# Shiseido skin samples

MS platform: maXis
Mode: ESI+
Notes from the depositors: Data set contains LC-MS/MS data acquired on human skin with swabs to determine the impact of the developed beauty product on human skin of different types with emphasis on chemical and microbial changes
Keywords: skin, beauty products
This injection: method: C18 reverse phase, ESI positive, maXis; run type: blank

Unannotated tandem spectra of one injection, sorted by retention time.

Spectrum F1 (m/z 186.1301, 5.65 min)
126.0909[18]
162.0060[18]
163.1176[100]
163.1830[3]
164.1186[9]
165.0044[2]
166.0292[15]
166.9864[15]
167.0365[13]
167.1436[12]
177.0981[16]
181.1261[45]
182.1326[18]
186.1320[65]

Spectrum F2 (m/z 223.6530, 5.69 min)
89.9868[42]
97.1018[64]
149.0468[37]
170.1053[36]
179.0762[39]
180.1188[32]
182.0882[33]
185.1308[54]
186.1171[56]
196.1262[32]
201.1313[38]
202.1978[52]
203.1319[35]
212.1455[100]
212.2243[42]
214.1445[56]
219.0717[54]
221.1481[75]

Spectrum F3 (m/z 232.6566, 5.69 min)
176.9991[33]
185.1273[32]
189.0449[37]
194.1360[100]
194.2324[61]
195.0462[41]
195.1137[34]
195.1428[41]
203.1531[71]
210.1275[46]
212.1463[55]
213.0780[46]
220.1380[36]
221.1491[81]
222.1488[48]
223.7873[57]
231.1170[54]
231.1464[28]

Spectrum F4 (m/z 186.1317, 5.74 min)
99.0784[34]
109.1017[41]
150.9834[24]
163.1120[100]
168.1520[65]
175.9834[10]
181.1239[56]
181.1602[51]
181.2076[6]
186.1319[65]

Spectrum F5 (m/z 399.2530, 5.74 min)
125.0218[25]
157.0806[15]
185.1290[16]
194.9103[14]
287.0830[15]
301.8956[18]
312.1721[25]
367.2598[15]
368.8893[20]
377.0833[18]
379.3171[36]
380.3201[35]
381.3108[17]
390.0783[14]
397.2390[51]
397.2723[18]
397.3243[65]
399.2526[100]

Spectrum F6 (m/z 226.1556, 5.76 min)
148.1057[19]
150.0642[16]
168.1370[16]
173.0562[23]
185.0979[21]
185.1344[21]
189.0058[23]
194.1343[18]
206.0265[16]
207.1356[21]
207.9527[20]
212.1418[37]
216.0977[24]
217.9951[18]
221.1490[100]
221.1751[22]
224.1278[16]
224.1546[18]

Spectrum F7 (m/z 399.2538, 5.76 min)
125.0200[17]
157.0810[46]
171.0676[20]
218.9404[20]
235.1723[17]
262.9218[19]
283.1364[25]
290.8952[28]
299.1730[21]
301.9041[17]
311.1997[24]
313.1939[18]
379.3163[74]
380.3252[25]
387.2661[19]
397.2260[27]
397.3232[100]
399.2579[89]

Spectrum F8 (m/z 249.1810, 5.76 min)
95.0512[91]
116.0894[56]
152.9717[61]
166.9937[70]
173.0791[57]
184.9371[69]
186.0955[76]
187.9965[63]
188.0628[92]
201.0576[73]
202.9530[100]
211.8993[70]
213.1195[72]
217.0627[75]
219.9440[57]
231.1612[63]
232.1069[65]
237.0782[70]

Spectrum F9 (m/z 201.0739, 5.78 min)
94.0633[6]
100.9822[2]
115.9968[2]
125.0660[5]
141.0882[8]
165.0309[5]
183.1545[7]
184.9721[8]
189.0386[6]
189.0942[10]
189.2343[6]
194.1277[6]
201.0745[100]

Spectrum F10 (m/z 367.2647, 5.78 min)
95.0862[6]
173.0718[5]
191.1129[5]
200.9662[4]
202.9534[4]
239.9292[5]
253.0256[7]
267.1685[4]
275.0352[4]
276.1924[5]
299.1212[4]
307.2796[5]
335.6551[5]
350.7221[6]
351.3715[5]
360.2053[4]
365.2548[10]
367.2628[100]

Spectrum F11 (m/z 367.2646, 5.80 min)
83.0881[3]
157.0919[2]
180.1037[2]
184.9407[3]
196.9570[2]
212.9699[2]
229.1684[3]
232.9390[3]
248.1302[2]
307.2594[2]
321.1230[3]
331.2799[3]
338.1210[2]
347.6935[3]
357.2743[3]
365.1937[2]
365.2538[8]
367.2640[100]

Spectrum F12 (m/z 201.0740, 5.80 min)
81.0797[2]
163.0239[9]
179.0952[5]
182.9929[12]
183.0823[6]
188.9746[13]
201.0736[100]

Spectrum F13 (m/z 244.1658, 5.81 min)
160.9889[30]
174.9976[39]
175.9987[32]
185.1330[52]
194.1443[51]
195.0139[35]
203.1370[100]
204.9959[29]
212.1495[41]
216.1090[36]
221.1457[78]
225.0924[33]
226.0820[39]
227.9322[36]
228.1325[56]
231.1362[30]
231.9262[38]
239.1049[26]

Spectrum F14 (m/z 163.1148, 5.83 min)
84.9590[12]
96.0888[15]
103.0548[9]
110.0417[15]
124.9855[15]
125.9853[12]
128.0489[3]
128.0933[13]
138.9878[10]
143.9992[7]
145.1012[14]
152.9875[16]
163.1127[100]

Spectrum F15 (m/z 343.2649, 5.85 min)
91.0260[20]
95.0155[35]
121.1013[15]
142.1317[15]
181.1144[16]
183.0755[16]
191.0215[19]
215.1038[30]
251.2171[19]
253.0892[19]
301.7307[19]
323.2449[24]
325.2639[84]
326.2607[23]
327.2737[74]
335.0258[17]
341.2521[71]
343.2615[100]

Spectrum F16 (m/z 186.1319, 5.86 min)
89.9879[16]
97.9929[38]
116.0029[88]
117.0360[61]
130.9690[56]
134.0178[48]
145.1053[80]
163.1120[22]
164.1195[55]
176.1120[58]
181.1235[100]
186.1295[85]

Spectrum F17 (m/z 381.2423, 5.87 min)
83.0841[3]
136.9458[3]
189.0362[3]
224.1295[4]
233.0873[4]
242.1384[3]
253.1086[4]
290.8864[4]
303.9420[4]
339.7354[3]
341.8793[4]
345.3729[4]
348.3045[4]
357.0860[3]
368.2832[5]
369.0545[3]
379.2661[3]
381.2433[100]

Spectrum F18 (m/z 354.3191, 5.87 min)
93.0358[17]
103.0758[14]
165.0861[14]
186.1154[17]
187.1171[17]
194.9033[16]
226.0835[17]
226.1125[14]
295.2798[14]
302.1442[18]
313.2988[28]
314.2885[22]
316.8351[16]
331.3040[100]
332.3028[42]
348.0936[14]
349.3113[30]
354.3206[95]

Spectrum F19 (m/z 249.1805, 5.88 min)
115.1185[20]
131.0472[28]
149.0455[24]
163.1434[24]
168.0834[24]
175.1476[20]
182.9984[21]
187.1205[22]
209.9471[23]
212.9153[16]
213.1030[20]
222.1470[27]
223.0278[17]
223.1470[22]
224.9672[18]
230.9170[28]
244.1182[24]
249.1804[100]

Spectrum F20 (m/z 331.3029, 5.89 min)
75.0269[3]
95.0132[3]
111.1148[5]
117.0735[5]
131.0893[3]
135.0852[2]
148.0880[2]
149.0994[7]
209.1176[3]
249.1774[2]
311.2768[3]
312.2806[2]
312.9218[3]
313.2919[19]
314.2938[5]
329.1923[6]
329.2868[7]
331.3022[100]

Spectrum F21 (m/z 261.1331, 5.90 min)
97.9883[4]
129.0535[6]
167.0674[4]
173.1315[4]
183.0870[4]
183.1111[4]
185.1246[6]
190.1852[2]
208.2222[5]
212.1433[7]
216.1068[1]
216.1211[1]
221.1458[9]
235.1722[4]
243.0943[4]
255.0878[3]
261.1325[100]

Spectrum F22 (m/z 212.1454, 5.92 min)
129.0516[45]
152.9692[17]
154.8078[10]
177.1579[72]
193.1249[77]
194.0972[29]
194.9437[45]
195.1730[28]
198.1261[45]
203.1387[31]
203.2505[13]
206.0051[39]
210.0341[39]
212.1420[100]

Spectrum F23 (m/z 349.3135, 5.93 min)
116.9705[24]
171.0099[21]
181.0622[22]
221.0778[21]
223.1581[22]
234.8967[20]
284.1926[23]
290.8932[34]
314.2932[22]
329.2143[21]
330.0732[22]
331.1805[25]
331.3088[89]
332.2485[34]
332.3014[100]
332.3889[25]
340.9406[21]
342.2003[22]

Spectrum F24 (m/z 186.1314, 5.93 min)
97.0298[28]
97.0940[56]
103.0757[30]
104.0475[20]
110.9784[32]
128.1045[35]
140.0855[34]
162.0081[24]
163.1154[100]
165.0697[28]
165.1295[16]
167.1406[17]
176.0923[30]
176.9493[21]
181.1197[24]
182.1404[24]
186.1329[48]

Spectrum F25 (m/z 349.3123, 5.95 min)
111.0676[24]
136.0495[22]
220.9369[22]
221.1515[23]
230.9303[31]
244.9075[23]
259.1596[22]
307.2100[24]
308.9080[27]
313.3095[22]
318.1601[26]
320.8912[21]
331.1772[45]
331.3052[100]
332.3038[53]
333.2047[22]
336.7705[26]
347.2166[24]

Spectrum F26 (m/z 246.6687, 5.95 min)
171.1158[12]
177.1224[9]
180.1236[13]
185.1303[50]
186.1253[14]
192.1152[10]
194.1332[21]
203.1379[31]
209.1926[10]
212.1418[79]
213.1877[13]
214.1142[10]
221.1490[100]
221.7699[12]
233.1552[13]
245.0635[10]
245.1068[24]
245.1336[9]

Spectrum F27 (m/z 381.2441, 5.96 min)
167.0397[3]
203.1308[3]
214.9167[3]
215.1267[4]
233.1395[3]
244.9870[3]
245.0924[3]
319.2404[3]
337.1665[3]
339.0709[3]
347.2379[3]
349.7405[3]
360.2783[5]
361.1614[3]
368.2792[4]
379.2262[4]
379.2727[4]
381.2443[100]

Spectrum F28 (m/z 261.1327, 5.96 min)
155.0365[2]
167.0659[3]
168.0805[2]
169.0519[3]
169.0984[2]
183.0900[3]
184.0943[7]
185.1027[10]
186.1119[5]
198.8541[2]
211.0332[3]
221.1515[11]
223.2048[3]
224.1191[5]
237.1448[6]
248.9906[5]
259.1335[3]
261.1315[100]

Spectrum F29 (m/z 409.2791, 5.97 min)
139.9861[10]
145.0404[11]
147.0025[10]
153.0124[11]
154.9844[11]
156.9981[31]
171.0171[13]
172.9911[27]
175.0081[10]
275.1892[14]
312.9275[11]
317.1312[11]
329.2780[12]
345.1595[12]
376.2989[11]
393.2663[12]
407.3027[12]
409.2763[100]

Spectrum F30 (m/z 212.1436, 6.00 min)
95.0837[52]
98.0426[31]
100.0516[88]
116.9682[70]
119.0650[47]
134.9784[50]
170.1866[65]
172.9548[39]
176.1167[72]
176.9781[44]
185.1262[79]
185.1761[36]
188.9731[56]
191.1645[53]
193.0031[40]
194.1321[76]
195.1274[100]
207.0492[24]
